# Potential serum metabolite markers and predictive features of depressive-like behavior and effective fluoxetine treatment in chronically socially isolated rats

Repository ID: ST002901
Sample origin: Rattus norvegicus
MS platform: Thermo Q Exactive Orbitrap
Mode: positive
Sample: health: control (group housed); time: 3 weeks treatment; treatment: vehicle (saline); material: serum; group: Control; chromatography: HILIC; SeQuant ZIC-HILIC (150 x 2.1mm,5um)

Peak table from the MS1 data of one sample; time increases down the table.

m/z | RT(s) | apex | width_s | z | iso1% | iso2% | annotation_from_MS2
332.330 | 192 | 3.6e6 | 13 | - | - | - |
241.093 | 192 | 3.0e6 | 23 | - | - | - |
304.299 | 195 | 9.4e6 | 13 | - | - | - | C21H38N [M]+
267.115 | 195 | 4.6e6 | 10 | - | - | - |
83.060 | 201 | 8.2e7 | 13 | 1 | 4 | - |
240.078 | 201 | 1.7e7 | 10 | - | - | - |
81.045 | 201 | 5.7e6 | 29 | - | - | - |
242.075 | 201 | 5.5e6 | 10 | - | - | - |
102.066 | 204 | 2.2e7 | 13 | 1 | 10 | - |
368.424 | 204 | 1.8e6 | 13 | - | - | - |
298.346 | 208 | 6.8e6 | 13 | 1 | 20 | - | C20H44N+
61.040 | 211 | 6.3e8 | 13 | 1 | 0 | - |
121.072 | 211 | 2.1e7 | 13 | - | - | - | C2H9N4O2+
62.043 | 211 | 9.0e6 | 13 | - | - | - |
62.037 | 211 | 5.8e6 | 13 | - | - | - |
61.040 | 214 | 5.3e8 | 16 | 1 | 0 | - |
189.046 | 214 | 5.3e6 | 9 | 1 | 16 | 35 |
224.072 | 214 | 4.8e6 | 9 | - | - | - |
284.330 | 214 | 3.2e6 | 19 | 1 | 18 | - | C19H42N+
100.075 | 214 | 2.6e6 | 16 | - | - | - |
270.314 | 214 | 2.1e6 | 13 | - | - | - |
224.068 | 214 | 1.7e6 | 9 | - | - | - |
224.083 | 217 | 7.7e8 | 9 | 1 | 13 | 32 | C12H15ClNO+
207.057 | 217 | 1.9e8 | 9 | 1 | 13 | 31 | C12H12ClO+
125.015 | 217 | 8.1e7 | 9 | - | - | - | C7H6Cl+
166.041 | 217 | 7.6e7 | 13 | 1 | 9 | 30 | C9H9ClN+
179.062 | 217 | 4.9e7 | 9 | 1 | 12 | 32 | C11H12Cl+
314.341 | 217 | 4.3e7 | 13 | 1 | 21 | 2 |
127.012 | 217 | 2.4e7 | 13 | 1 | 8 | - |
206.073 | 217 | 1.0e7 | 9 | 1 | 15 | 30 |
163.030 | 217 | 6.7e6 | 9 | 1 | 8 | 27 | C10H8Cl+
165.010 | 217 | 4.8e6 | 13 | 1 | 9 | 34 |
225.081 | 217 | 3.5e6 | 16 | - | - | - |
165.046 | 217 | 3.4e6 | 13 | - | - | - |
665.147 | 217 | 2.4e6 | 9 | 1 | 32 | 55 |
128.062 | 217 | 2.4e6 | 13 | 1 | 8 | 11 |
151.030 | 217 | 2.1e6 | 13 | - | - | - |
286.310 | 220 | 7.4e7 | 16 | 1 | 19 | 2 |
258.278 | 227 | 1.8e8 | 13 | 1 | 17 | 1 |
256.299 | 227 | 5.7e6 | 13 | 1 | 17 | - | C17H38N+
478.381 | 230 | 4.8e6 | 10 | - | - | - |
254.093 | 230 | 4.4e6 | 16 | - | - | - |
95.060 | 230 | 2.2e6 | 20 | - | - | - | C5H7N2+
221.110 | 234 | 1.4e9 | 16 | 1 | 12 | 4 | Xylazine, C12H16N2S [M+H]+
230.247 | 234 | 1.6e8 | 13 | 1 | 15 | - |
450.350 | 234 | 9.1e6 | 13 | 1 | 29 | - |
222.109 | 234 | 6.9e6 | 16 | - | - | - |
228.268 | 234 | 6.8e6 | 13 | 1 | 14 | - | C15H34N+
477.189 | 234 | 3.3e6 | 13 | 1 | 23 | 33 |
441.213 | 234 | 3.1e6 | 13 | - | - | - |
221.101 | 237 | 1.2e7 | 13 | - | - | - |
221.099 | 237 | 1.1e7 | 16 | - | - | - |
504.208 | 237 | 1.0e7 | 13 | - | - | - |
221.096 | 237 | 4.3e6 | 13 | - | - | - |
83.060 | 240 | 9.6e7 | 29 | - | - | - |
200.237 | 240 | 1.3e7 | 10 | - | - | - | C13H30N+
130.159 | 240 | 2.4e6 | 13 | - | - | - |
133.060 | 240 | 2.2e6 | 13 | - | - | - |
100.075 | 240 | 2.1e6 | 33 | - | - | - |
125.015 | 247 | 5.1e7 | 16 | 1 | 4 | 32 | C7H6Cl+
238.089 | 247 | 6.7e6 | 13 | 1 | 9 | 40 |
163.030 | 247 | 4.0e6 | 16 | 1 | 16 | 29 | C10H8Cl+
238.083 | 247 | 2.8e6 | 16 | - | - | - |
238.099 | 250 | 1.4e9 | 16 | 1 | 14 | 32 | Ketamine, C13H16ClNO [M+H]+
207.057 | 250 | 5.4e7 | 16 | 1 | 12 | 31 | C12H12ClO+
166.041 | 250 | 4.8e7 | 16 | 1 | 10 | 33 | C9H9ClN+
179.062 | 250 | 2.4e7 | 16 | 1 | 10 | 30 | C11H12Cl+
220.088 | 250 | 2.0e7 | 16 | 1 | 14 | 29 | C13H15ClN+
239.097 | 250 | 7.2e6 | 16 | - | - | - |
219.094 | 250 | 3.9e6 | 13 | - | - | - | C12H15N2S+
152.026 | 250 | 3.8e6 | 16 | 1 | 10 | 32 |
165.010 | 250 | 3.7e6 | 16 | - | - | - |
189.046 | 250 | 3.1e6 | 16 | 1 | 14 | 30 | C12H10Cl+
241.093 | 250 | 2.8e6 | 16 | - | - | - |
165.046 | 250 | 2.5e6 | 16 | 1 | 17 | - |
128.062 | 250 | 2.1e6 | 16 | 1 | 11 | 12 |
237.105 | 250 | 2.0e6 | 20 | - | - | - |
151.031 | 250 | 1.8e6 | 16 | - | - | - | C9H8Cl+
330.336 | 253 | 5.0e6 | 13 | 1 | 22 | - | C20H44NO2+
374.361 | 253 | 2.3e6 | 13 | - | - | - |
346.331 | 256 | 7.7e6 | 16 | 1 | 20 | - | C20H44NO3+
81.045 | 256 | 6.9e6 | 33 | - | - | - | C4H5N2+
83.060 | 260 | 8.3e7 | 17 | 1 | 6 | - |
302.305 | 260 | 1.5e7 | 13 | 1 | 19 | 2 |
253.100 | 263 | 3.9e7 | 20 | 1 | 12 | 4 | C12H17N2O2S+
61.040 | 263 | 7.2e6 | 13 | - | - | - |
318.299 | 266 | 2.8e7 | 13 | 1 | 19 | 2 |
362.325 | 266 | 4.8e6 | 17 | 1 | 19 | 2 | C20H44NO4+
274.273 | 270 | 5.3e7 | 13 | 1 | 18 | 1 | C16H36NO2+
61.040 | 270 | 7.0e6 | 26 | - | - | - |
84.064 | 270 | 3.5e6 | 30 | - | - | - |
290.268 | 276 | 3.6e6 | 16 | 1 | 16 | 1 | C16H36NO3+
230.247 | 276 | 3.1e6 | 13 | 1 | 14 | - |
246.242 | 279 | 6.6e6 | 16 | 1 | 14 | - | C14H32NO2+
237.105 | 283 | 4.8e7 | 16 | 1 | 12 | 1 |
134.060 | 283 | 1.9e7 | 23 | 1 | 9 | - |
83.060 | 286 | 7.1e7 | 20 | - | - | - |
144.982 | 286 | 1.9e6 | 132 | - | - | - |
139.050 | 289 | 1.6e7 | 16 | 1 | 6 | - | Urocanic acid, C6H6N2O2 [M+H]+
81.045 | 293 | 6.1e6 | 26 | - | - | - |
61.040 | 293 | 5.9e6 | 20 | - | - | - |
262.237 | 293 | 5.1e6 | 13 | 1 | 15 | - | C14H32NO3+
240.114 | 293 | 4.1e6 | 16 | 1 | 15 | 32 |
218.211 | 299 | 9.8e6 | 13 | 1 | 12 | 1 |
100.076 | 299 | 2.8e6 | 69 | - | - | - |
136.062 | 299 | 2.5e6 | 16 | 1 | 5 | - | C5H6N5+
144.138 | 302 | 2.1e6 | 17 | 1 | 9 | - |
189.087 | 312 | 3.0e6 | 20 | 1 | 8 | - |
100.075 | 339 | 5.5e6 | 37 | 1 | 5 | - |
448.341 | 339 | 3.2e6 | 13 | 1 | 28 | - | C27H46NO4+
242.011 | 339 | 2.4e6 | 20 | 1 | 9 | 3 | C9H8NO5S+
163.086 | 346 | 3.6e7 | 13 | 1 | 9 | - | C9H11N2O+
146.060 | 346 | 1.0e7 | 10 | 1 | 9 | - | C9H8NO+
426.357 | 349 | 9.0e6 | 17 | 1 | 26 | - | CAR 18:1, C25H47NO4 [M+H]+
328.138 | 349 | 6.7e6 | 20 | 1 | 14 | 2 | C15H22NO7+
424.341 | 349 | 6.5e6 | 13 | 1 | 27 | - | C25H46NO4+
428.373 | 349 | 3.9e6 | 13 | 1 | 26 | 4 |
182.154 | 349 | 2.9e6 | 13 | 1 | 12 | - | C11H20NO+
400.341 | 353 | 7.2e6 | 17 | 1 | 24 | 4 | C23H46NO4+
253.100 | 359 | 2.7e8 | 13 | 1 | 12 | 5 | C12H17N2O2S+
83.060 | 359 | 1.1e8 | 27 | 1 | 5 | - |
147.091 | 359 | 2.4e6 | 13 | 1 | 8 | - |
95.060 | 363 | 2.9e6 | 136 | - | - | - | C5H7N2+
372.310 | 363 | 2.7e6 | 17 | 1 | 21 | - |
294.154 | 366 | 2.0e7 | 23 | 1 | 12 | 1 |
81.045 | 366 | 7.1e6 | 83 | - | - | - | C4H5N2+
104.107 | 369 | 2.1e6 | 37 | - | - | - | C5H14NO [M]+
344.278 | 373 | 2.1e6 | 13 | 1 | 20 | - |
144.982 | 373 | 1.7e6 | 80 | - | - | - |
252.078 | 376 | 6.1e7 | 13 | 1 | 14 | 32 | C13H15ClNO2+
221.036 | 376 | 4.6e6 | 13 | - | - | - | C12H10ClO2+
61.040 | 379 | 4.1e6 | 23 | - | - | - |
254.094 | 389 | 6.9e7 | 20 | 1 | 14 | 31 | C13H17ClNO2+
209.072 | 389 | 1.1e7 | 17 | 1 | 13 | 33 | C12H14ClO+
226.099 | 389 | 1.0e7 | 13 | 1 | 15 | 31 |
238.062 | 393 | 2.2e7 | 13 | 1 | 14 | 30 | C12H13ClNO2+
193.041 | 393 | 5.1e6 | 13 | 1 | 12 | 34 | C11H10ClO+
240.078 | 399 | 3.1e8 | 20 | 1 | 13 | 32 | C12H15ClNO2+
177.046 | 399 | 1.7e7 | 20 | 1 | 11 | 32 | C11H10Cl+
205.041 | 399 | 1.5e7 | 20 | 1 | 12 | 29 | C12H10ClO+
166.072 | 399 | 1.0e7 | 13 | 1 | 6 | 9 |
223.052 | 399 | 9.6e6 | 20 | 1 | 11 | 30 | C12H12ClO2+
61.040 | 399 | 5.5e6 | 26 | - | - | - |
222.068 | 399 | 4.8e6 | 23 | 1 | 15 | 36 | C12H13ClNO+
142.077 | 399 | 4.0e6 | 20 | 1 | 13 | - |
138.994 | 399 | 3.7e6 | 20 | 1 | 7 | 30 |
163.031 | 399 | 3.6e6 | 16 | 1 | 11 | 32 | C10H8Cl+
236.083 | 399 | 2.8e6 | 23 | 1 | 14 | 26 | C13H15ClNO+
141.070 | 399 | 2.6e6 | 20 | 1 | 17 | - | C11H9+
181.041 | 399 | 1.8e6 | 20 | 1 | 9 | 30 | C10H10ClO+
288.216 | 399 | 1.7e6 | 13 | - | - | - |
195.057 | 402 | 2.5e7 | 23 | 1 | 13 | 31 | C11H12ClO+
151.031 | 402 | 7.0e6 | 23 | 1 | 9 | 31 | C9H8Cl+
166.042 | 402 | 6.5e6 | 26 | 1 | 9 | 32 | C9H9ClN+
125.015 | 402 | 6.3e6 | 26 | 1 | 7 | 29 |
300.289 | 402 | 4.8e6 | 13 | 1 | 19 | - |
74.060 | 402 | 3.4e6 | 23 | 1 | 3 | - |
115.054 | 402 | 2.7e6 | 23 | 1 | 10 | - | C9H7+
282.278 | 402 | 2.1e6 | 13 | - | - | - |
457.184 | 402 | 1.9e6 | 13 | 1 | 21 | 27 |
83.060 | 406 | 1.7e8 | 36 | - | - | - |
156.138 | 406 | 8.4e6 | 13 | 1 | 8 | - |
104.107 | 406 | 3.4e6 | 13 | 1 | 6 | - |
132.102 | 406 | 2.1e6 | 56 | - | - | - | C6H14NO2+
61.040 | 409 | 6.5e6 | 23 | - | - | - |
280.138 | 416 | 4.2e6 | 17 | 1 | 10 | - | C11H22NO7+
260.185 | 419 | 2.8e6 | 14 | 1 | 11 | - |
533.324 | 419 | 1.8e6 | 14 | - | - | - |
83.060 | 422 | 1.9e8 | 30 | 1 | 5 | - |
61.040 | 422 | 6.6e6 | 24 | - | - | - |
242.093 | 426 | 1.9e7 | 14 | 1 | 14 | 32 |
207.057 | 426 | 3.5e6 | 17 | 1 | 12 | 33 |
60.045 | 426 | 2.3e6 | 43 | - | - | - |
744.552 | 426 | 2.3e6 | 10 | 1 | 42 | 14 |
192.159 | 429 | 1.8e6 | 17 | 1 | 8 | - | Triisopropanolamine, C9H21NO3 [M+H]+
246.169 | 433 | 5.2e7 | 13 | 1 | 13 | - |
279.170 | 433 | 2.2e6 | 13 | - | - | - |
267.115 | 436 | 1.2e7 | 13 | 1 | 14 | 5 |
142.122 | 436 | 1.0e7 | 13 | 1 | 8 | - | C8H16NO+
312.110 | 436 | 2.5e6 | 17 | 1 | 10 | 4 | C11H22NO7S+
116.107 | 439 | 2.5e7 | 13 | 1 | 7 | - | C6H14NO+
104.107 | 439 | 2.5e6 | 23 | - | - | - | C5H14NO [M]+
61.040 | 443 | 5.3e6 | 30 | - | - | - |
245.185 | 443 | 3.4e6 | 13 | - | - | - |
232.154 | 449 | 8.1e7 | 10 | 1 | 12 | 1 | C11H22NO4+
100.075 | 449 | 6.0e6 | 57 | - | - | - |
173.092 | 449 | 3.7e6 | 17 | 1 | 6 | - |
83.060 | 453 | 1.6e8 | 26 | - | - | - |
132.102 | 453 | 3.8e6 | 37 | - | - | - | C6H14NO2+
104.107 | 453 | 3.4e6 | 20 | - | - | - |
60.045 | 453 | 2.0e6 | 30 | - | - | - |
112.050 | 456 | 3.4e6 | 10 | - | - | - |
258.108 | 456 | 2.0e6 | 10 | - | - | - |
202.107 | 462 | 9.4e6 | 13 | 1 | 9 | - | C9H16NO4+
269.095 | 462 | 7.0e6 | 13 | 1 | 12 | 4 | C12H17N2O3S+
61.040 | 462 | 4.0e6 | 26 | - | - | - |
86.096 | 462 | 2.8e6 | 16 | 1 | 5 | - | C5H12N+
226.081 | 469 | 3.8e6 | 13 | 1 | 9 | - | C9H12N3O4+
466.328 | 472 | 3.8e6 | 14 | - | - | - |
218.138 | 476 | 1.5e8 | 14 | 1 | 11 | 1 |
186.058 | 476 | 9.3e6 | 14 | 1 | 8 | 4 | C8H12NO2S+
132.102 | 476 | 4.7e6 | 23 | - | - | - |
160.133 | 476 | 4.1e6 | 10 | 1 | 19 | - |
83.060 | 479 | 1.7e8 | 41 | - | - | - |
502.292 | 479 | 1.5e7 | 14 | 1 | 27 | - |
338.086 | 479 | 3.5e6 | 14 | 1 | 15 | - |
343.295 | 479 | 2.0e6 | 14 | 1 | 20 | - | Lauramidopropyl betaine, C19H38N2O3 [M+H]+
60.045 | 479 | 1.9e6 | 24 | - | - | - |
482.323 | 482 | 2.7e7 | 10 | 1 | 25 | 4 |
478.292 | 482 | 2.4e7 | 13 | 1 | 25 | - | C23H45NO7P+
207.112 | 482 | 1.8e7 | 10 | - | - | - | C11H15N2O2+
480.308 | 482 | 1.1e7 | 13 | 1 | 25 | - |
217.140 | 482 | 2.5e6 | 10 | - | - | - |
468.307 | 482 | 2.2e6 | 13 | - | - | - | LPE 17:0, C22H46NO7P [M+H]+
454.292 | 486 | 2.3e7 | 10 | 1 | 22 | 3 |
173.128 | 489 | 7.2e7 | 14 | - | - | - | C8H17N2O2+
167.092 | 489 | 1.5e7 | 14 | 1 | 7 | - | C7H11N4O+
180.145 | 489 | 6.9e6 | 14 | - | - | - |
182.985 | 489 | 1.8e6 | 67 | 1 | 5 | - |
834.599 | 492 | 1.6e7 | 10 | 1 | 47 | - | C48H85NO8P+
832.581 | 492 | 7.2e6 | 10 | 1 | 44 | - |
766.573 | 492 | 2.1e6 | 10 | - | - | - |
810.600 | 496 | 1.1e8 | 14 | 1 | 50 | 16 | PC 38:4, C46H84NO8P [M+H]+
782.569 | 496 | 8.5e7 | 10 | 1 | 48 | - |
808.583 | 496 | 4.0e7 | 14 | 1 | 48 | - |
806.568 | 496 | 3.4e7 | 14 | 1 | 49 | - | PC 38:6, C46H80NO8P [M+H]+
836.613 | 496 | 8.7e6 | 10 | 1 | 50 | - |
796.583 | 496 | 5.8e6 | 14 | 1 | 54 | 18 | C45H83NO8P+
794.604 | 496 | 3.1e6 | 14 | 1 | 53 | - |
780.552 | 496 | 2.4e6 | 10 | 1 | 43 | - |
824.614 | 496 | 1.9e6 | 10 | - | - | - |
784.582 | 500 | 4.7e7 | 14 | 1 | 43 | - |
104.106 | 500 | 1.3e7 | 14 | - | - | - |
126.066 | 500 | 1.0e7 | 14 | - | - | - | 5-methylcytosine, C5H7N3O [M+H]+
84.064 | 500 | 5.1e6 | 14 | - | - | - |
768.588 | 500 | 4.5e6 | 14 | 1 | 52 | 10 |
166.085 | 500 | 3.1e6 | 30 | - | - | - | Phenylalanine, C9H11NO2 [M+H]+
87.175 | 500 | 1.9e6 | 10 | - | - | - |
758.569 | 503 | 2.1e8 | 13 | 1 | 47 | 26 | PC 34:2, C42H80NO8P [M+H]+
786.599 | 503 | 7.8e7 | 13 | 1 | 46 | 17 | PC 36:2, C44H84NO8P [M+H]+
76.076 | 503 | 1.3e7 | 10 | - | - | - |
129.104 | 503 | 7.5e6 | 13 | - | - | - |
772.583 | 503 | 6.5e6 | 13 | 1 | 36 | 19 | C43H82NO8P [M+H]+
744.552 | 503 | 5.2e6 | 13 | 1 | 45 | - |
756.552 | 503 | 4.6e6 | 13 | 1 | 46 | - |
144.080 | 503 | 2.7e6 | 13 | - | - | - | C10H10N+
246.123 | 503 | 2.0e6 | 10 | - | - | - |
120.081 | 506 | 2.7e8 | 13 | 1 | 9 | - |
176.113 | 506 | 5.2e7 | 13 | - | - | - |
167.089 | 506 | 3.0e7 | 13 | 1 | 3 | - |
118.065 | 506 | 1.6e7 | 10 | 1 | 8 | - |
76.076 | 506 | 1.5e7 | 16 | - | - | - |
103.054 | 506 | 8.2e6 | 13 | - | - | - |
151.144 | 506 | 7.1e6 | 13 | - | - | - | C6H19N2O2+
732.552 | 506 | 5.1e6 | 13 | 1 | 46 | - |
730.536 | 506 | 3.8e6 | 13 | 1 | 43 | - |
128.101 | 506 | 2.8e6 | 20 | - | - | - |
746.565 | 506 | 2.0e6 | 13 | - | - | - |
104.107 | 510 | 6.6e8 | 10 | 1 | 6 | - |
83.060 | 510 | 1.4e8 | 10 | - | - | - |
734.567 | 510 | 1.5e7 | 13 | 1 | 45 | 12 |
746.603 | 510 | 3.6e6 | 13 | 1 | 47 | 14 |
774.562 | 510 | 2.9e6 | 10 | 1 | 53 | - |
60.081 | 510 | 2.8e6 | 10 | - | - | - |
706.536 | 510 | 1.8e6 | 13 | - | - | - |
204.123 | 513 | 2.9e8 | 13 | 1 | 10 | 1 | Acetylcarnitine, C9H17NO4 [M+H]+
139.118 | 513 | 3.7e6 | 13 | - | - | - |
720.587 | 513 | 2.5e6 | 13 | 1 | 47 | - |
191.084 | 513 | 2.4e6 | 13 | - | - | - | C7H15N2O2S+
86.096 | 516 | 8.2e7 | 13 | 1 | 5 | - | C5H12N+
209.092 | 516 | 1.3e7 | 10 | - | - | - | Kynurenine, C10H12N2O3 [M+H]+
136.075 | 516 | 2.1e6 | 10 | - | - | - |
133.099 | 516 | 2.0e6 | 10 | - | - | - |
269.095 | 516 | 1.8e6 | 10 | - | - | - |
133.105 | 519 | 3.7e7 | 10 | 1 | 2 | - |
132.096 | 519 | 3.4e6 | 20 | - | - | - |
134.106 | 519 | 2.2e6 | 10 | - | - | - |
138.115 | 519 | 1.7e6 | 10 | - | - | - |
114.066 | 522 | 4.7e8 | 10 | 1 | 5 | - |
341.156 | 522 | 5.4e7 | 10 | - | - | - |
238.099 | 522 | 1.3e7 | 33 | 1 | 13 | 32 | Ketamine, C13H16ClNO [M+H]+
81.045 | 522 | 8.5e6 | 60 | - | - | - | C4H5N2+
76.076 | 522 | 2.4e6 | 13 | - | - | - |
112.050 | 526 | 3.6e8 | 10 | 1 | 5 | - |
83.060 | 526 | 1.4e8 | 37 | 1 | 0 | - |
455.187 | 526 | 1.2e8 | 13 | - | - | - | C18H27N6O8+
228.097 | 526 | 7.4e7 | 10 | 1 | 10 | - | Deoxycytidine, C9H13N3O4 [M+H]+
95.060 | 526 | 3.1e6 | 120 | - | - | - | C5H7N2+
805.619 | 526 | 1.8e6 | 10 | - | - | - |
86.096 | 529 | 8.5e7 | 14 | 1 | 6 | - | C5H12N+
139.119 | 529 | 6.2e7 | 14 | - | - | - |
813.682 | 529 | 3.1e7 | 14 | 1 | 51 | 26 | SM 42:2;O2, C47H93N2O6P [M+H]+
146.117 | 529 | 3.1e7 | 10 | 1 | 8 | - |
811.666 | 529 | 1.9e7 | 14 | 1 | 53 | - |
92.110 | 529 | 9.9e6 | 10 | - | - | - |
132.106 | 529 | 3.3e6 | 10 | - | - | - |
809.651 | 529 | 3.1e6 | 14 | 1 | 52 | - |
133.099 | 529 | 1.9e6 | 14 | - | - | - |
785.651 | 533 | 4.1e6 | 13 | 1 | 48 | - |
100.075 | 533 | 4.1e6 | 30 | - | - | - |
787.666 | 533 | 3.5e6 | 17 | 1 | 50 | 13 |
224.083 | 533 | 2.7e6 | 66 | 1 | 14 | 32 | C12H15ClNO+
729.588 | 533 | 2.5e6 | 10 | 1 | 47 | - |
801.681 | 533 | 2.4e6 | 17 | 1 | 52 | 16 |
799.666 | 533 | 2.1e6 | 13 | 1 | 54 | - | C46H91N2O6P [M+H]+
703.573 | 536 | 9.5e7 | 13 | 1 | 43 | 10 |
258.108 | 536 | 1.5e7 | 10 | - | - | - |
701.557 | 536 | 1.1e7 | 13 | 1 | 42 | - | SM 34:2;O2, C39H77N2O6P [M+H]+
731.604 | 536 | 3.5e6 | 13 | 1 | 45 | - |
689.557 | 536 | 3.3e6 | 10 | - | - | - |
203.139 | 536 | 3.1e6 | 13 | 1 | 9 | - |
61.040 | 536 | 2.7e6 | 40 | - | - | - |
188.070 | 539 | 4.2e8 | 13 | 1 | 12 | - |
205.097 | 539 | 3.6e8 | 13 | 1 | 12 | - |
118.065 | 539 | 2.7e7 | 13 | - | - | - | C8H8N+
126.066 | 539 | 2.1e7 | 10 | 1 | 5 | - |
132.081 | 539 | 1.4e7 | 13 | - | - | - |
170.060 | 539 | 9.2e6 | 13 | - | - | - |
84.064 | 539 | 5.5e6 | 30 | - | - | - |
142.065 | 539 | 2.8e6 | 13 | - | - | - |
145.084 | 539 | 2.3e6 | 13 | - | - | - |
608.463 | 542 | 4.1e6 | 10 | - | - | - |
544.339 | 546 | 2.2e8 | 13 | 1 | 31 | - | LPC 20:4, C28H50NO7P [M+H]+
568.338 | 546 | 1.9e7 | 10 | 1 | 33 | - | LPC 22:6, C30H50NO7P [M+H]+
546.353 | 546 | 1.4e7 | 13 | 1 | 29 | - |
570.354 | 546 | 1.3e7 | 10 | 1 | 36 | - |
550.386 | 546 | 8.1e6 | 13 | 1 | 29 | - | LPC 20:1, C28H56NO7P [M+H]+
184.073 | 546 | 6.2e6 | 13 | 1 | 6 | - | C5H15NO4P+
572.370 | 546 | 5.6e6 | 10 | - | - | - |
548.370 | 546 | 5.6e6 | 13 | 1 | 31 | - |
538.386 | 546 | 5.2e6 | 13 | 1 | 33 | - | LPC 19:0, C27H56NO7P [M+H]+
552.402 | 546 | 3.4e6 | 10 | - | - | - |
524.370 | 549 | 2.4e8 | 17 | 1 | 28 | 5 | LPC 18:0, C26H54NO7P [M+H]+
522.355 | 549 | 1.1e8 | 13 | 1 | 29 | - | LPC 18:1, C26H52NO7P [M+H]+
510.355 | 549 | 1.5e7 | 17 | 1 | 25 | 5 |
520.339 | 553 | 2.2e8 | 17 | 1 | 29 | - | LPC 18:2, C26H50NO7P [M+H]+
518.323 | 553 | 2.2e6 | 17 | 1 | 31 | - | C26H49NO7P+
496.339 | 556 | 5.7e8 | 17 | 1 | 27 | 5 | LPC 16:0, C24H50NO7P [M+H]+
83.060 | 556 | 1.2e8 | 39 | - | - | - |
150.058 | 556 | 7.9e7 | 13 | 1 | 6 | 5 | Methionine, C5H11NO2S [M+H]+
494.323 | 556 | 2.9e7 | 13 | 1 | 25 | - |
133.032 | 556 | 1.4e7 | 13 | 1 | 4 | - | C5H9O2S+
156.072 | 556 | 1.4e7 | 13 | - | - | - |
104.053 | 556 | 3.2e6 | 13 | - | - | - | C4H10NS+
138.048 | 556 | 2.5e6 | 13 | - | - | - |
482.323 | 559 | 2.6e7 | 13 | 1 | 23 | 4 |
118.086 | 559 | 7.6e6 | 10 | - | - | - |
83.060 | 562 | 1.3e8 | 16 | - | - | - |
468.308 | 562 | 4.4e7 | 13 | 1 | 24 | 4 | LPC 14:0, C22H46NO7P [M+H]+
508.375 | 562 | 1.9e7 | 13 | 1 | 27 | - |
104.107 | 562 | 3.4e6 | 16 | 1 | 6 | - |
146.117 | 562 | 2.1e6 | 13 | 1 | 8 | - | C7H16NO2+
506.359 | 562 | 1.9e6 | 10 | 1 | 25 | - |
482.360 | 566 | 3.3e7 | 13 | 1 | 27 | - |
271.139 | 566 | 5.4e6 | 10 | - | - | - | C11H19N4O4+
186.112 | 566 | 4.7e6 | 10 | - | - | - | C9H16NO3+
95.060 | 566 | 2.8e6 | 39 | - | - | - | C5H7N2+
248.149 | 566 | 2.0e6 | 13 | - | - | - |
112.050 | 569 | 6.1e7 | 13 | 1 | 5 | - |
244.092 | 569 | 3.5e7 | 13 | 1 | 10 | - |
177.102 | 569 | 1.9e7 | 13 | - | - | - |
161.079 | 569 | 6.7e6 | 13 | - | - | - |
141.065 | 569 | 2.3e6 | 10 | - | - | - |
198.097 | 572 | 2.8e7 | 13 | 1 | 6 | 1 |
72.081 | 572 | 2.0e6 | 16 | - | - | - |
148.096 | 575 | 9.0e6 | 10 | - | - | - | Hydroxyisoleucine, C6H13NO3 [M+H]+
164.128 | 575 | 7.3e6 | 10 | - | - | - |
167.048 | 575 | 3.8e6 | 10 | - | - | - | C4H11N2O3S+
147.076 | 575 | 3.6e6 | 10 | - | - | - | Asparagine methyl ester, C5H10N2O3 [M+H]+
118.086 | 579 | 4.7e8 | 13 | 1 | 6 | - |
124.100 | 579 | 3.2e7 | 13 | - | - | - |
261.144 | 579 | 6.3e6 | 13 | 1 | 12 | - | C11H21N2O5+
77.091 | 579 | 6.1e6 | 13 | - | - | - |
130.086 | 579 | 4.8e6 | 13 | 1 | 7 | - |
294.154 | 579 | 3.9e6 | 19 | 1 | 14 | 2 | C12H24NO7+
96.081 | 579 | 2.1e6 | 13 | - | - | - | C6H10N+
276.143 | 579 | 2.1e6 | 19 | 1 | 11 | - | C12H22NO6+
72.081 | 582 | 6.3e7 | 13 | 1 | 7 | - |
132.102 | 582 | 2.1e7 | 10 | 1 | 6 | - | C6H14NO2+
141.113 | 582 | 4.3e6 | 13 | - | - | - |
95.060 | 582 | 2.7e6 | 10 | - | - | - | C5H7N2+
119.016 | 585 | 2.2e6 | 10 | - | - | - |
136.042 | 585 | 2.0e6 | 10 | - | - | - |
158.117 | 588 | 3.6e8 | 16 | 1 | 9 | - |
713.065 | 588 | 8.2e6 | 13 | - | - | - |
711.068 | 588 | 6.9e6 | 13 | - | - | - |
715.061 | 588 | 6.8e6 | 13 | 1 | 8 | 53 |
709.071 | 588 | 3.3e6 | 13 | - | - | - |
95.060 | 592 | 3.4e6 | 62 | - | - | - | C5H7N2+
157.097 | 595 | 1.7e7 | 10 | 1 | 8 | 1 |
413.136 | 595 | 1.1e7 | 13 | 1 | 18 | - |
81.045 | 595 | 7.9e6 | 19 | 1 | 5 | - | C4H5N2+
100.075 | 595 | 3.9e6 | 69 | 1 | 6 | - |
144.102 | 598 | 2.7e8 | 13 | 1 | 0 | - |
145.105 | 598 | 2.1e7 | 10 | 1 | 2 | - |
131.081 | 598 | 1.4e7 | 13 | - | - | - | C5H11N2O2+
530.215 | 598 | 2.6e6 | 13 | 1 | 27 | - |
261.180 | 602 | 1.8e7 | 13 | 1 | 15 | - |
118.081 | 602 | 9.5e6 | 13 | 1 | 5 | 3 |
118.086 | 605 | 1.9e9 | 10 | 1 | 0 | - |
